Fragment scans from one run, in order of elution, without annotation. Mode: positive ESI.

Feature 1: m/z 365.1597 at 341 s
m/z:107.0855; rel_int:14 / m/z:119.0856; rel_int:14 / m/z:133.1012; rel_int:17 / m/z:145.1012; rel_int:15 / m/z:157.1012; rel_int:16 / m/z:159.0811; rel_int:14 / m/z:171.1170; rel_int:20 / m/z:173.0966; rel_int:18 / m/z:185.1324; rel_int:15 / m/z:187.1119; rel_int:15 / m/z:189.0904; rel_int:14 / m/z:199.1124; rel_int:20 / m/z:213.0917; rel_int:15 / m/z:213.1279; rel_int:24 / m/z:215.1067; rel_int:17 / m/z:217.1221; rel_int:15 / m/z:227.1077; rel_int:22 / m/z:229.1222; rel_int:16 / m/z:231.1379; rel_int:19 / m/z:241.1231; rel_int:27 / m/z:245.1176; rel_int:19 / m/z:255.1386; rel_int:19 / m/z:259.1321; rel_int:25 / m/z:269.1174; rel_int:19 / m/z:273.1484; rel_int:25 / m/z:283.1325; rel_int:23 / m/z:287.1281; rel_int:30 / m/z:301.1432; rel_int:46 / m/z:305.1391; rel_int:18 / m/z:319.1537; rel_int:34 / m/z:329.1382; rel_int:28 / m/z:329.1756; rel_int:16 / m/z:333.1360; rel_int:15 / m/z:347.1494; rel_int:48 / m/z:347.1871; rel_int:15 / m/z:365.1595; rel_int:100

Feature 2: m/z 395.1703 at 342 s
m/z:119.0858; rel_int:24 / m/z:157.1013; rel_int:19 / m/z:171.1173; rel_int:19 / m/z:173.0961; rel_int:20 / m/z:185.0960; rel_int:21 / m/z:187.1116; rel_int:18 / m/z:199.1121; rel_int:21 / m/z:201.0912; rel_int:21 / m/z:211.1125; rel_int:25 / m/z:215.1080; rel_int:21 / m/z:225.1278; rel_int:19 / m/z:229.1225; rel_int:26 / m/z:239.1072; rel_int:23 / m/z:243.1021; rel_int:20 / m/z:243.1380; rel_int:20 / m/z:253.1229; rel_int:24 / m/z:257.1168; rel_int:28 / m/z:271.1329; rel_int:37 / m/z:275.1286; rel_int:20 / m/z:285.1123; rel_int:20 / m/z:285.1481; rel_int:28 / m/z:289.1436; rel_int:27 / m/z:299.1276; rel_int:36 / m/z:303.1231; rel_int:20 / m/z:303.1542; rel_int:20 / m/z:313.1433; rel_int:43 / m/z:317.1019; rel_int:19 / m/z:317.1390; rel_int:28 / m/z:331.1543; rel_int:52 / m/z:341.1383; rel_int:20 / m/z:345.1344; rel_int:19 / m/z:349.1664; rel_int:29 / m/z:359.1492; rel_int:40 / m/z:363.1477; rel_int:23 / m/z:377.1610; rel_int:62 / m/z:395.1707; rel_int:100

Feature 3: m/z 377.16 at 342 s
m/z:107.0854; rel_int:12 / m/z:109.0650; rel_int:11 / m/z:149.0961; rel_int:11 / m/z:157.1009; rel_int:13 / m/z:159.0804; rel_int:10 / m/z:169.1012; rel_int:12 / m/z:183.1168; rel_int:12 / m/z:185.0967; rel_int:11 / m/z:197.1329; rel_int:14 / m/z:199.1118; rel_int:11 / m/z:201.0911; rel_int:11 / m/z:211.1121; rel_int:13 / m/z:215.1058; rel_int:12 / m/z:225.1279; rel_int:14 / m/z:229.1223; rel_int:12 / m/z:239.1078; rel_int:14 / m/z:239.1437; rel_int:11 / m/z:241.1216; rel_int:12 / m/z:253.1225; rel_int:19 / m/z:257.1530; rel_int:11 / m/z:267.1388; rel_int:14 / m/z:271.1331; rel_int:23 / m/z:281.1179; rel_int:11 / m/z:285.1487; rel_int:21 / m/z:295.1324; rel_int:16 / m/z:299.1283; rel_int:16 / m/z:313.1432; rel_int:26 / m/z:313.1798; rel_int:11 / m/z:317.1421; rel_int:13 / m/z:331.1546; rel_int:34 / m/z:341.1389; rel_int:19 / m/z:341.1759; rel_int:11 / m/z:345.1368; rel_int:11 / m/z:359.1497; rel_int:42 / m/z:359.1872; rel_int:17 / m/z:377.1603; rel_int:100

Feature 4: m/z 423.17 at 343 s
m/z:109.0649; rel_int:13 / m/z:119.0855; rel_int:13 / m/z:143.0853; rel_int:13 / m/z:157.1012; rel_int:14 / m/z:159.0808; rel_int:14 / m/z:183.1167; rel_int:14 / m/z:187.1120; rel_int:13 / m/z:211.1125; rel_int:15 / m/z:215.1074; rel_int:13 / m/z:225.1274; rel_int:14 / m/z:239.1078; rel_int:17 / m/z:253.1227; rel_int:16 / m/z:255.1368; rel_int:16 / m/z:257.1180; rel_int:16 / m/z:271.1333; rel_int:18 / m/z:281.1172; rel_int:13 / m/z:285.1128; rel_int:18 / m/z:295.1328; rel_int:15 / m/z:299.1282; rel_int:27 / m/z:313.1437; rel_int:19 / m/z:317.1396; rel_int:20 / m/z:327.1234; rel_int:21 / m/z:327.1602; rel_int:14 / m/z:331.1559; rel_int:16 / m/z:341.1414; rel_int:16 / m/z:341.1767; rel_int:16 / m/z:345.1353; rel_int:17 / m/z:359.1500; rel_int:21 / m/z:363.1441; rel_int:16 / m/z:377.1600; rel_int:21 / m/z:387.1389; rel_int:20 / m/z:387.1884; rel_int:13 / m/z:391.1409; rel_int:16 / m/z:405.1476; rel_int:27 / m/z:405.2049; rel_int:17 / m/z:423.1647; rel_int:100

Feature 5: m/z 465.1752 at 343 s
m/z:93.0700; rel_int:14 / m/z:95.0493; rel_int:13 / m/z:107.0858; rel_int:13 / m/z:109.0648; rel_int:18 / m/z:119.0858; rel_int:13 / m/z:123.0807; rel_int:12 / m/z:125.0598; rel_int:12 / m/z:149.0965; rel_int:13 / m/z:157.1016; rel_int:15 / m/z:175.0758; rel_int:12 / m/z:199.1122; rel_int:13 / m/z:203.1070; rel_int:14 / m/z:211.1117; rel_int:14 / m/z:241.1235; rel_int:12 / m/z:253.1217; rel_int:18 / m/z:281.1540; rel_int:13 / m/z:295.1328; rel_int:26 / m/z:309.1121; rel_int:15 / m/z:313.1430; rel_int:16 / m/z:323.1270; rel_int:12 / m/z:327.1229; rel_int:16 / m/z:341.1383; rel_int:15 / m/z:355.1546; rel_int:17 / m/z:359.1491; rel_int:12 / m/z:369.1335; rel_int:13 / m/z:373.1680; rel_int:16 / m/z:383.1497; rel_int:16 / m/z:383.1875; rel_int:12 / m/z:387.1414; rel_int:19 / m/z:401.1573; rel_int:19 / m/z:405.1566; rel_int:15 / m/z:419.1703; rel_int:12 / m/z:429.1529; rel_int:14 / m/z:447.1601; rel_int:23 / m/z:447.3459; rel_int:18 / m/z:465.1754; rel_int:100

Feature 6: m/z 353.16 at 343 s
m/z:145.1014; rel_int:22 / m/z:157.1015; rel_int:20 / m/z:159.0806; rel_int:23 / m/z:159.1173; rel_int:20 / m/z:161.0966; rel_int:18 / m/z:171.1174; rel_int:21 / m/z:173.0963; rel_int:26 / m/z:175.1122; rel_int:17 / m/z:187.1114; rel_int:25 / m/z:189.0913; rel_int:18 / m/z:191.1069; rel_int:18 / m/z:201.0908; rel_int:22 / m/z:201.1278; rel_int:22 / m/z:203.1065; rel_int:22 / m/z:211.1122; rel_int:20 / m/z:215.1072; rel_int:33 / m/z:219.1019; rel_int:18 / m/z:229.0861; rel_int:18 / m/z:229.1225; rel_int:36 / m/z:233.1172; rel_int:21 / m/z:243.1015; rel_int:23 / m/z:243.1382; rel_int:28 / m/z:247.0957; rel_int:17 / m/z:247.1325; rel_int:25 / m/z:257.1174; rel_int:28 / m/z:261.1113; rel_int:24 / m/z:261.1482; rel_int:20 / m/z:271.1330; rel_int:34 / m/z:275.1281; rel_int:43 / m/z:289.1435; rel_int:53 / m/z:293.1389; rel_int:24 / m/z:303.1232; rel_int:22 / m/z:307.1538; rel_int:28 / m/z:317.1389; rel_int:37 / m/z:335.1495; rel_int:51 / m/z:353.1589; rel_int:100

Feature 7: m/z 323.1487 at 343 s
m/z:105.0699; rel_int:23 / m/z:109.0649; rel_int:20 / m/z:119.0855; rel_int:22 / m/z:131.0857; rel_int:20 / m/z:133.1014; rel_int:26 / m/z:145.1014; rel_int:29 / m/z:157.1015; rel_int:33 / m/z:159.1170; rel_int:27 / m/z:161.0962; rel_int:28 / m/z:171.1171; rel_int:29 / m/z:173.0964; rel_int:24 / m/z:173.1326; rel_int:21 / m/z:175.0756; rel_int:25 / m/z:175.1123; rel_int:26 / m/z:177.0910; rel_int:23 / m/z:185.0964; rel_int:25 / m/z:189.0915; rel_int:34 / m/z:189.1275; rel_int:26 / m/z:191.1068; rel_int:22 / m/z:199.1118; rel_int:32 / m/z:203.1066; rel_int:32 / m/z:213.1275; rel_int:26 / m/z:217.0869; rel_int:20 / m/z:217.1230; rel_int:54 / m/z:227.1073; rel_int:26 / m/z:231.1012; rel_int:27 / m/z:231.1381; rel_int:38 / m/z:245.1172; rel_int:49 / m/z:259.1331; rel_int:53 / m/z:263.1282; rel_int:31 / m/z:277.1434; rel_int:41 / m/z:287.1277; rel_int:32 / m/z:287.1636; rel_int:22 / m/z:305.1399; rel_int:71 / m/z:305.1754; rel_int:25 / m/z:323.1488; rel_int:100

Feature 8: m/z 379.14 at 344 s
m/z:157.1017; rel_int:13 / m/z:171.1170; rel_int:15 / m/z:173.0963; rel_int:14 / m/z:183.1171; rel_int:13 / m/z:185.0963; rel_int:13 / m/z:187.1118; rel_int:14 / m/z:199.1121; rel_int:15 / m/z:211.1120; rel_int:14 / m/z:213.0918; rel_int:15 / m/z:213.1273; rel_int:14 / m/z:215.1070; rel_int:15 / m/z:227.1077; rel_int:16 / m/z:227.1433; rel_int:13 / m/z:241.1227; rel_int:22 / m/z:255.1016; rel_int:13 / m/z:255.1381; rel_int:25 / m/z:269.1173; rel_int:16 / m/z:269.1529; rel_int:18 / m/z:273.1141; rel_int:17 / m/z:273.1474; rel_int:19 / m/z:283.1328; rel_int:19 / m/z:287.1281; rel_int:18 / m/z:287.1644; rel_int:13 / m/z:297.1117; rel_int:12 / m/z:297.1482; rel_int:22 / m/z:301.1070; rel_int:14 / m/z:301.1436; rel_int:18 / m/z:315.1229; rel_int:16 / m/z:315.1586; rel_int:32 / m/z:319.1515; rel_int:14 / m/z:333.1339; rel_int:18 / m/z:333.1703; rel_int:21 / m/z:343.1552; rel_int:30 / m/z:361.1275; rel_int:25 / m/z:361.1661; rel_int:41 / m/z:379.1373; rel_int:100

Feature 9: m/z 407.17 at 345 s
m/z:93.0698; rel_int:10 / m/z:95.0495; rel_int:11 / m/z:119.0858; rel_int:10 / m/z:157.1011; rel_int:12 / m/z:161.0957; rel_int:11 / m/z:169.1021; rel_int:10 / m/z:173.0966; rel_int:12 / m/z:201.0907; rel_int:11 / m/z:213.1281; rel_int:12 / m/z:223.1137; rel_int:13 / m/z:225.1268; rel_int:10 / m/z:227.1060; rel_int:15 / m/z:239.1433; rel_int:10 / m/z:241.1226; rel_int:14 / m/z:255.1380; rel_int:17 / m/z:265.1223; rel_int:11 / m/z:269.1173; rel_int:13 / m/z:269.1522; rel_int:12 / m/z:283.1328; rel_int:21 / m/z:287.1276; rel_int:12 / m/z:297.1481; rel_int:14 / m/z:301.1433; rel_int:16 / m/z:311.1273; rel_int:15 / m/z:315.1237; rel_int:12 / m/z:315.1589; rel_int:16 / m/z:325.1429; rel_int:18 / m/z:329.1385; rel_int:21 / m/z:343.1549; rel_int:28 / m/z:347.1509; rel_int:11 / m/z:357.1340; rel_int:11 / m/z:361.1660; rel_int:18 / m/z:371.1484; rel_int:20 / m/z:371.1880; rel_int:11 / m/z:375.1454; rel_int:11 / m/z:389.1617; rel_int:28 / m/z:407.1697; rel_int:100

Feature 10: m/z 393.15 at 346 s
m/z:145.1016; rel_int:11 / m/z:157.1014; rel_int:11 / m/z:159.1170; rel_int:10 / m/z:171.1173; rel_int:15 / m/z:173.0962; rel_int:12 / m/z:215.1073; rel_int:10 / m/z:227.1075; rel_int:14 / m/z:231.1026; rel_int:10 / m/z:241.1231; rel_int:16 / m/z:243.1381; rel_int:10 / m/z:255.1020; rel_int:14 / m/z:255.1381; rel_int:13 / m/z:259.1329; rel_int:12 / m/z:269.1175; rel_int:17 / m/z:269.1507; rel_int:12 / m/z:273.1124; rel_int:11 / m/z:283.1327; rel_int:16 / m/z:285.1487; rel_int:11 / m/z:287.1281; rel_int:16 / m/z:297.1120; rel_int:16 / m/z:297.1476; rel_int:11 / m/z:301.1435; rel_int:17 / m/z:311.1274; rel_int:13 / m/z:311.1642; rel_int:10 / m/z:315.1223; rel_int:19 / m/z:315.1596; rel_int:12 / m/z:329.1385; rel_int:22 / m/z:329.1750; rel_int:15 / m/z:333.1339; rel_int:12 / m/z:347.1497; rel_int:19 / m/z:357.1337; rel_int:16 / m/z:357.1703; rel_int:14 / m/z:361.1295; rel_int:16 / m/z:375.1398; rel_int:29 / m/z:375.1895; rel_int:16 / m/z:393.1537; rel_int:100

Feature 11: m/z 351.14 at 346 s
m/z:119.0858; rel_int:14 / m/z:145.1014; rel_int:15 / m/z:157.1013; rel_int:24 / m/z:159.1172; rel_int:16 / m/z:161.0965; rel_int:14 / m/z:171.1170; rel_int:20 / m/z:173.0963; rel_int:15 / m/z:185.0961; rel_int:15 / m/z:187.1119; rel_int:18 / m/z:189.0908; rel_int:15 / m/z:199.1121; rel_int:20 / m/z:203.1068; rel_int:18 / m/z:213.1278; rel_int:19 / m/z:217.1220; rel_int:23 / m/z:227.1073; rel_int:26 / m/z:227.1433; rel_int:15 / m/z:229.1226; rel_int:15 / m/z:231.1021; rel_int:16 / m/z:231.1374; rel_int:16 / m/z:241.1223; rel_int:18 / m/z:245.1170; rel_int:23 / m/z:245.1540; rel_int:14 / m/z:259.1326; rel_int:22 / m/z:269.1522; rel_int:15 / m/z:273.1128; rel_int:23 / m/z:273.1484; rel_int:14 / m/z:287.1278; rel_int:34 / m/z:287.1638; rel_int:28 / m/z:291.1233; rel_int:18 / m/z:305.1382; rel_int:33 / m/z:315.1217; rel_int:19 / m/z:315.1588; rel_int:29 / m/z:319.1202; rel_int:18 / m/z:333.1335; rel_int:40 / m/z:333.1703; rel_int:35 / m/z:351.1429; rel_int:100

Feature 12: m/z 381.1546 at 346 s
m/z:119.0858; rel_int:16 / m/z:133.1012; rel_int:14 / m/z:145.1011; rel_int:15 / m/z:157.1012; rel_int:19 / m/z:159.0806; rel_int:15 / m/z:171.1169; rel_int:19 / m/z:173.0962; rel_int:17 / m/z:187.1120; rel_int:19 / m/z:189.0908; rel_int:15 / m/z:199.1120; rel_int:18 / m/z:201.1279; rel_int:15 / m/z:211.1124; rel_int:18 / m/z:215.1074; rel_int:25 / m/z:229.1226; rel_int:28 / m/z:243.1015; rel_int:24 / m/z:243.1379; rel_int:19 / m/z:257.1173; rel_int:28 / m/z:257.1540; rel_int:15 / m/z:271.1326; rel_int:23 / m/z:275.1279; rel_int:22 / m/z:285.1118; rel_int:24 / m/z:285.1482; rel_int:16 / m/z:289.1438; rel_int:21 / m/z:299.1275; rel_int:22 / m/z:299.1638; rel_int:20 / m/z:303.1227; rel_int:31 / m/z:317.1388; rel_int:36 / m/z:317.1747; rel_int:18 / m/z:321.1339; rel_int:17 / m/z:335.1487; rel_int:21 / m/z:345.1333; rel_int:27 / m/z:345.1708; rel_int:18 / m/z:349.1325; rel_int:21 / m/z:363.1441; rel_int:40 / m/z:363.1822; rel_int:20 / m/z:381.1530; rel_int:100

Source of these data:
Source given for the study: environmental samples
Acquired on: Q Exactive
This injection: method: C18 reverse phase, positive ESI, Q Exactive; extract: PPL solid-phase extraction, methanol elution; latitude and longitude as deposited: 34.85 N, 121.48 W; material: seawater dissolved organic matter
Study: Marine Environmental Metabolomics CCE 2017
